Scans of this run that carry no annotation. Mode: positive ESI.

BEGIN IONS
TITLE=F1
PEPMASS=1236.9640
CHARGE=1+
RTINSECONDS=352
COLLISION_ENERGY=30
685.4363 100
574.5166 62
304.2034 44
1080.3494 9
166.0271 9
974.3976 8
330.9113 8
712.5949 8
537.8969 7
END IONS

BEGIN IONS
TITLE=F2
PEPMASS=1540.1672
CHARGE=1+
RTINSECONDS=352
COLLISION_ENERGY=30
184.0734 100
629.5530 17
838.6378 16
86.0964 9
304.2155 6
124.9996 5
END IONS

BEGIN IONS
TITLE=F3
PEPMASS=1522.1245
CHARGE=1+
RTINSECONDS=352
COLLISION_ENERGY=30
629.5499 100
361.2733 29
392.2930 18
184.0737 14
95.0853 11
81.0699 10
109.1011 7
79.0540 6
611.5399 6
93.0697 6
107.0854 6
91.0541 5
304.1963 3
203.1791 3
294.3148 3
307.2978 3
752.5505 2
83.0855 2
770.5826 2
71.0855 2
131.0853 2
121.1006 2
END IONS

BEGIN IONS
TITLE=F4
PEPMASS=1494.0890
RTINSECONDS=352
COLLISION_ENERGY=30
792.5492 100
164.0087 49
651.5345 36
120.9660 34
724.5154 24
749.4999 20
304.1932 18
304.2329 12
712.3756 7
452.2677 5
586.5380 5
370.1833 5
182.9449 5
END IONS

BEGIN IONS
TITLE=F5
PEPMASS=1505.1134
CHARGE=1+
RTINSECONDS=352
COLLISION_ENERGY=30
361.2737 100
392.2922 54
362.2769 36
393.2953 19
294.3159 15
81.0700 15
611.5413 14
91.0541 12
95.0855 12
203.1801 12
119.0852 12
93.0700 11
79.0543 10
105.0700 10
121.1014 10
612.5457 9
107.0854 8
753.5559 8
129.0546 7
184.0737 7
307.2988 7
97.0648 7
END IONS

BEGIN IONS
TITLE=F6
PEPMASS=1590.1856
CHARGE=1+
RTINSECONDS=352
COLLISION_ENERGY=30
184.0733 100
839.6337 13
838.6335 12
86.0963 9
185.0766 6
125.0000 6
304.1940 4
304.2343 2
END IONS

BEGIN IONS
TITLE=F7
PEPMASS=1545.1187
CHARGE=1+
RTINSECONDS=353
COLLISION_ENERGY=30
653.5513 100
184.0731 33
361.2736 24
304.2267 14
793.5607 11
164.0083 11
711.0182 9
792.5535 9
120.9659 8
794.5802 7
506.5249 7
77.3568 7
95.0857 7
651.5312 7
81.0701 6
1034.7909 6
76.7485 6
302.5479 5
END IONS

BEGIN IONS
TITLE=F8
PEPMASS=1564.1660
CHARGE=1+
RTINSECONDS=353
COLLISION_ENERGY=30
184.0733 100
812.6167 18
86.0962 10
304.1974 8
124.9997 3
629.5507 2
END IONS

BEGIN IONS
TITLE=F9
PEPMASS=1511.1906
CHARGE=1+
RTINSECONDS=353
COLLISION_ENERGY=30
184.0733 100
759.6344 8
86.0965 6
304.1980 4
124.9995 3
END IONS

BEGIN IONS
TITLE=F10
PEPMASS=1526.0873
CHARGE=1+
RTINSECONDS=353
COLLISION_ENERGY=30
774.5407 100
731.4981 32
120.9659 28
164.0083 24
184.0732 23
633.5196 17
631.5501 10
463.2224 7
304.1924 5
304.2328 4
629.5439 4
95.0854 4
630.5512 4
307.2986 4
79.0540 3
91.0547 3
107.0857 3
711.0123 3
93.0701 3
83.0855 2
97.0648 2
741.2022 2
END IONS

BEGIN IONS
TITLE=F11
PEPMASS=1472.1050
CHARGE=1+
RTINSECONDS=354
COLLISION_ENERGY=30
629.5496 100
339.2896 22
364.2627 8
304.2083 7
95.0854 6
184.0735 6
93.0696 5
81.0698 5
313.2729 5
109.1012 3
121.1013 3
712.5577 2
83.0855 2
629.6702 2
561.5206 2
END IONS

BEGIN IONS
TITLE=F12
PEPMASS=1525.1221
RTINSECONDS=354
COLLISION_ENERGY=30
184.0734 100
630.5538 67
631.5590 58
629.5486 34
304.2093 25
361.2729 23
362.2776 20
95.0857 10
632.5594 10
81.0702 9
107.0854 8
392.2923 7
393.2968 7
79.0542 7
93.0700 7
91.0545 6
121.1014 6
773.6226 6
238.9614 5
1101.3015 5
85.1013 5
236.1789 5
END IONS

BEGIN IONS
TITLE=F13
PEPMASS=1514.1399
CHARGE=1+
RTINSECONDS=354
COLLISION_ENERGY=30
184.0733 100
762.5991 17
86.0961 7
812.6136 5
185.0763 4
304.2004 3
124.9998 3
END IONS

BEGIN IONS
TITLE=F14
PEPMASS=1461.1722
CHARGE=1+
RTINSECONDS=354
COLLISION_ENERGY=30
184.0733 100
304.1955 13
712.6094 6
86.0966 4
400.7207 4
759.6450 3
222.1868 3
1142.4161 3
347.8595 3
151.8732 3
339.2898 3
END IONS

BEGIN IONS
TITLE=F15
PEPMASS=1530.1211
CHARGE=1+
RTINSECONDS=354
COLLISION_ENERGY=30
361.2736 100
387.2890 86
392.2920 77
95.0854 24
81.0699 24
184.0734 22
637.5529 20
91.0541 17
93.0698 17
79.0543 16
119.0861 16
294.3167 15
389.3057 14
611.5385 13
105.0700 13
307.2995 12
121.1009 11
133.1010 11
107.0855 11
778.5717 11
97.0649 9
418.3064 9
END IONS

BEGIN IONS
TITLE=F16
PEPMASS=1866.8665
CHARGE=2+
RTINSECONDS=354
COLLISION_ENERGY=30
774.5432 100
361.2733 60
775.5467 46
392.2942 40
731.5004 36
164.0081 27
120.9660 21
724.5156 19
81.0696 17
304.1945 16
339.2858 13
362.2779 10
752.5575 9
633.5240 9
93.0698 8
776.5354 8
95.0848 7
732.4961 7
463.2209 7
307.3021 6
1983.5964 6
612.5558 6
END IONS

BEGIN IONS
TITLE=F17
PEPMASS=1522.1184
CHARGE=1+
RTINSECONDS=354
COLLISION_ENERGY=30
629.5499 100
361.2734 30
184.0733 19
392.2921 16
95.0855 10
81.0700 10
93.0700 6
109.1012 6
91.0545 6
121.1011 5
107.0854 5
79.0543 5
611.5352 4
119.0857 4
294.3157 4
97.1009 4
133.1010 4
105.0695 4
83.0853 4
71.0854 3
770.5709 3
85.1008 3
END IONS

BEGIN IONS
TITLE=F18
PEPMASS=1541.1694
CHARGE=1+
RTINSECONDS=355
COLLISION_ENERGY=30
184.0733 100
304.2188 12
86.0962 12
185.0760 7
838.6238 7
629.5498 5
839.6280 4
630.5482 4
125.0002 3
906.1500 3
1475.2427 3
813.6089 2
136.4363 2
358.1052 2
304.1837 2
END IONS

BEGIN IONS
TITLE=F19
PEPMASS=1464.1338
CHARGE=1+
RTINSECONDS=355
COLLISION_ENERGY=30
184.0733 100
762.6042 24
304.2256 11
86.0962 4
712.6915 4
895.0731 3
89.0806 3
291.7964 3
87.9313 2
967.5773 2
453.8371 2
END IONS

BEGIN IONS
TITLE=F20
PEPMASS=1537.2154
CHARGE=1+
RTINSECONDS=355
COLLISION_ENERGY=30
184.0733 100
146.9813 15
86.0962 14
304.2217 13
785.5814 11
784.5734 11
1206.0997 3
717.2900 3
314.9728 3
169.2098 3
95.1947 3
85.2518 3
171.4123 2
117.9662 2
END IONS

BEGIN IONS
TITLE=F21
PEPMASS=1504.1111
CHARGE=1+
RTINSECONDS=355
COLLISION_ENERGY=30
361.2736 100
392.2922 54
294.3154 17
611.5405 15
81.0700 14
91.0543 13
119.0855 13
93.0700 12
95.0855 12
79.0543 11
203.1796 10
105.0699 10
307.2991 10
133.1010 9
121.1012 9
752.5566 9
107.0856 9
131.0855 6
117.0698 6
129.0545 6
97.0648 5
135.1169 5
END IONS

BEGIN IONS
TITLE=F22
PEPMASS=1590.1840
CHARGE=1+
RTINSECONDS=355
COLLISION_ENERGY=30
184.0734 100
839.6334 12
838.6329 11
86.0965 8
185.0773 5
304.2062 5
124.9998 4
END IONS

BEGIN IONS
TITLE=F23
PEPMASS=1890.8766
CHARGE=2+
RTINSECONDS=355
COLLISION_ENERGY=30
774.5391 100
775.5447 50
361.2734 45
731.4980 31
392.2923 31
164.0081 20
120.9663 20
752.5549 15
732.5006 15
633.5179 14
184.0730 14
304.2004 12
362.2769 10
776.5453 6
294.3124 5
81.0696 5
463.2159 5
119.0858 5
753.5617 5
95.0853 5
796.5212 4
93.0701 4
END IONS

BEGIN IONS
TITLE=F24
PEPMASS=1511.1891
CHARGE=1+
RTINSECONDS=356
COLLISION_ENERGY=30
184.0734 100
86.0964 7
759.6336 6
304.2162 4
124.9999 4
END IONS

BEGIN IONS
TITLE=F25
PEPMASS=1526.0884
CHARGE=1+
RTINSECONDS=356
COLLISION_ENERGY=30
184.0734 100
774.5403 63
731.4978 20
185.0771 13
86.0966 12
763.6050 11
164.0083 11
120.9661 10
633.5191 7
762.6011 6
764.6078 5
304.2206 5
124.9996 5
463.2210 4
81.0698 4
307.2993 3
END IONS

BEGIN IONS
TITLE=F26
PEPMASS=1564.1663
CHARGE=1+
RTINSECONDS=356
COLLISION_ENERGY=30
184.0734 100
812.6187 19
86.0966 9
304.2130 7
124.9998 5
END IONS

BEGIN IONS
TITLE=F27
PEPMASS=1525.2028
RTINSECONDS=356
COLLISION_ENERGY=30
184.0734 100
762.6005 14
763.6040 12
1525.1951 11
86.0965 10
185.0771 6
125.0000 5
630.5533 2
END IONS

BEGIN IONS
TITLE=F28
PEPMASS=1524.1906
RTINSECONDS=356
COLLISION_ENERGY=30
184.0734 100
762.6003 15
86.0965 11
124.9998 6
1524.1963 5
630.5538 2
END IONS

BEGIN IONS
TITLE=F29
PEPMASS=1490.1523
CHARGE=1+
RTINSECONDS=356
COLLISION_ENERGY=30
184.0734 100
762.5999 24
86.0964 8
304.1931 3
END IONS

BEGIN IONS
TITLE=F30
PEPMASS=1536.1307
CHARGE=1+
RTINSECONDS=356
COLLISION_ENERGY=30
784.5816 100
146.9818 56
184.0733 32
601.5163 23
86.0963 22
725.5106 22
579.5338 16
304.2255 9
304.1858 4
710.9203 3
862.3436 3
701.9158 3
96.1620 3
377.3556 2
187.9339 2
149.9937 2
711.0426 2
71.0854 2
825.1962 2
283.8998 2
388.1003 2
339.4451 2
END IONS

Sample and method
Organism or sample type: Homo sapiens
Mass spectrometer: Thermo Q Exactive HF hybrid Orbitrap
Treatment: fatty acid supplementation
Time: 12 days
Genotype: wild type
Mass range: highmz
Material: iPSC-derived cardiomyocytes
Method: reversed phase C18, positive mode
Dataset: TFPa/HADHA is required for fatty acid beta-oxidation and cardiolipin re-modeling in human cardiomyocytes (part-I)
